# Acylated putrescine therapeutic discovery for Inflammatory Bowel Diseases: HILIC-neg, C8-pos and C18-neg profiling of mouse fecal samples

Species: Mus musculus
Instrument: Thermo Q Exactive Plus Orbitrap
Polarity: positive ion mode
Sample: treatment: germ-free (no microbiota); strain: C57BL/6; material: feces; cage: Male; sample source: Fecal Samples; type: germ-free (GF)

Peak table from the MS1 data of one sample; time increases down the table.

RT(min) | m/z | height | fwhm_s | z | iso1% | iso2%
5.19 | 398.325 | 3.2e5 | 2 | - | - | -
5.20 | 331.316 | 9.0e5 | 1 | - | - | -
5.20 | 416.239 | 5.9e5 | 3 | - | - | -
5.20 | 460.278 | 4.7e5 | 1 | - | - | -
5.20 | 662.499 | 2.6e5 | 2 | - | - | -
5.20 | 629.952 | 8.1e5 | 5 | - | - | -
5.20 | 430.254 | 4.2e5 | 1 | - | - | -
5.21 | 387.325 | 1.2e6 | 3 | - | - | -
5.21 | 389.326 | 9.2e5 | 3 | - | - | -
5.21 | 715.515 | 7.2e5 | 2 | - | - | -
5.21 | 482.360 | 1.1e6 | 3 | - | - | -
5.21 | 371.294 | 6.1e5 | 3 | - | - | -
5.21 | 601.334 | 5.6e5 | 4 | - | - | -
5.22 | 707.501 | 1.1e6 | 6 | - | - | -
5.22 | 548.370 | 7.8e5 | 2 | - | - | -
5.22 | 760.530 | 6.7e5 | 2 | - | - | -
5.22 | 1044.791 | 5.6e5 | 2 | - | - | -
5.22 | 429.252 | 1.3e6 | 9 | - | - | -
5.23 | 326.305 | 1.3e6 | 4 | - | - | -
5.24 | 710.012 | 8.7e5 | 3 | - | - | -
5.25 | 685.029 | 1.2e6 | 2 | - | - | -
5.26 | 637.303 | 1.2e6 | 5 | - | - | -
5.26 | 652.539 | 9.6e5 | 5 | - | - | -
5.27 | 614.425 | 5.7e5 | 7 | - | - | -
5.27 | 413.305 | 7.3e5 | 2 | - | - | -
5.28 | 348.281 | 1.3e6 | 2 | - | - | -
5.28 | 1043.787 | 9.4e5 | 3 | 1 | 74 | -
5.28 | 712.513 | 1.2e6 | 2 | - | - | -
5.29 | 689.581 | 7.6e5 | 2 | - | - | -
5.29 | 257.239 | 6.9e5 | 2 | - | - | -
5.29 | 289.293 | 4.1e5 | 34 | - | - | -
5.29 | 282.278 | 1.3e6 | 3 | - | - | -
5.29 | 525.374 | 1.1e6 | 3 | - | - | -
5.29 | 728.602 | 7.0e5 | 3 | - | - | -
5.29 | 813.500 | 4.0e5 | 2 | - | - | -
5.30 | 371.295 | 5.7e5 | 4 | - | - | -
5.30 | 408.368 | 5.5e5 | 2 | - | - | -
5.30 | 330.336 | 4.5e5 | 32 | - | - | -
5.30 | 389.326 | 7.6e5 | 4 | - | - | -
5.31 | 700.588 | 9.7e5 | 2 | - | - | -
5.31 | 483.223 | 6.4e5 | 3 | - | - | -
5.31 | 331.446 | 2.2e5 | 1 | - | - | -
5.32 | 421.252 | 1.1e6 | 4 | - | - | -
5.32 | 566.347 | 1.0e6 | 5 | - | - | -
5.32 | 387.325 | 8.6e5 | 5 | - | - | -
5.32 | 496.420 | 4.3e5 | 4 | - | - | -
5.32 | 707.501 | 3.7e5 | 1 | - | - | -
5.32 | 414.321 | 3.7e5 | 3 | - | - | -
5.32 | 747.026 | 3.6e5 | 5 | - | - | -
5.32 | 452.394 | 3.5e5 | 4 | - | - | -
5.32 | 584.472 | 2.3e5 | 3 | - | - | -
5.32 | 658.472 | 7.8e5 | 6 | - | - | -
5.32 | 677.550 | 6.8e5 | 3 | 1 | 43 | -
5.32 | 771.529 | 6.0e5 | 2 | - | - | -
5.32 | 733.518 | 4.4e5 | 5 | - | - | -
5.32 | 329.004 | 2.3e5 | 3 | - | - | -
5.33 | 483.326 | 4.5e5 | 2 | - | - | -
5.33 | 474.344 | 4.1e5 | 4 | - | - | -
5.33 | 504.029 | 3.5e5 | 3 | - | - | -
5.33 | 702.498 | 7.4e5 | 5 | 2 | 77 | -
5.33 | 536.370 | 2.5e5 | 2 | - | - | -
5.33 | 397.273 | 2.1e5 | 3 | - | - | -
5.33 | 248.245 | 8.1e5 | 4 | 1 | 12 | -
5.33 | 352.321 | 5.3e5 | 26 | - | - | -
5.33 | 485.271 | 2.4e5 | 5 | - | - | -
5.33 | 676.554 | 2.3e5 | 2 | - | - | -
5.33 | 342.297 | 2.2e5 | 3 | - | - | -
5.33 | 328.267 | 2.2e5 | 3 | - | - | -
5.34 | 726.604 | 9.2e5 | 4 | - | - | -
5.34 | 737.607 | 8.5e5 | 3 | - | - | -
5.34 | 480.315 | 5.0e5 | 4 | - | - | -
5.34 | 725.013 | 4.9e5 | 4 | - | - | -
5.34 | 715.598 | 2.7e5 | 2 | - | - | -
5.34 | 540.446 | 2.7e5 | 4 | - | - | -
5.34 | 423.288 | 6.3e5 | 3 | - | - | -
5.34 | 567.351 | 3.6e5 | 4 | - | - | -
5.34 | 732.522 | 3.0e5 | 5 | - | - | -
5.35 | 506.360 | 8.3e5 | 5 | - | - | -
5.35 | 441.252 | 7.3e5 | 3 | - | - | -
5.35 | 506.331 | 4.5e5 | 3 | - | - | -
5.35 | 447.269 | 4.3e5 | 3 | - | - | -
5.35 | 418.332 | 3.4e5 | 2 | - | - | -
5.35 | 489.019 | 3.2e5 | 4 | - | - | -
5.35 | 659.476 | 2.8e5 | 5 | - | - | -
5.35 | 511.287 | 2.5e5 | 3 | - | - | -
5.35 | 680.485 | 9.4e5 | 6 | - | - | -
5.35 | 724.511 | 8.2e5 | 5 | - | - | -
5.35 | 383.295 | 3.8e5 | 4 | - | - | -
5.35 | 592.363 | 3.7e5 | 3 | - | - | -
5.35 | 467.278 | 2.8e5 | 3 | - | - | -
5.35 | 364.341 | 2.3e5 | 3 | - | - | -
5.35 | 703.502 | 2.3e5 | 4 | - | - | -
5.35 | 579.509 | 2.2e5 | 3 | - | - | -
5.35 | 340.393 | 2.2e5 | 4 | - | - | -
5.35 | 533.027 | 2.1e5 | 2 | - | - | -
5.36 | 675.486 | 4.3e5 | 4 | - | - | -
5.36 | 568.053 | 2.6e5 | 3 | - | - | -
5.36 | 331.263 | 7.3e5 | 2 | - | - | -
5.36 | 658.974 | 4.8e5 | 4 | - | - | -
5.36 | 413.342 | 4.8e5 | 5 | - | - | -
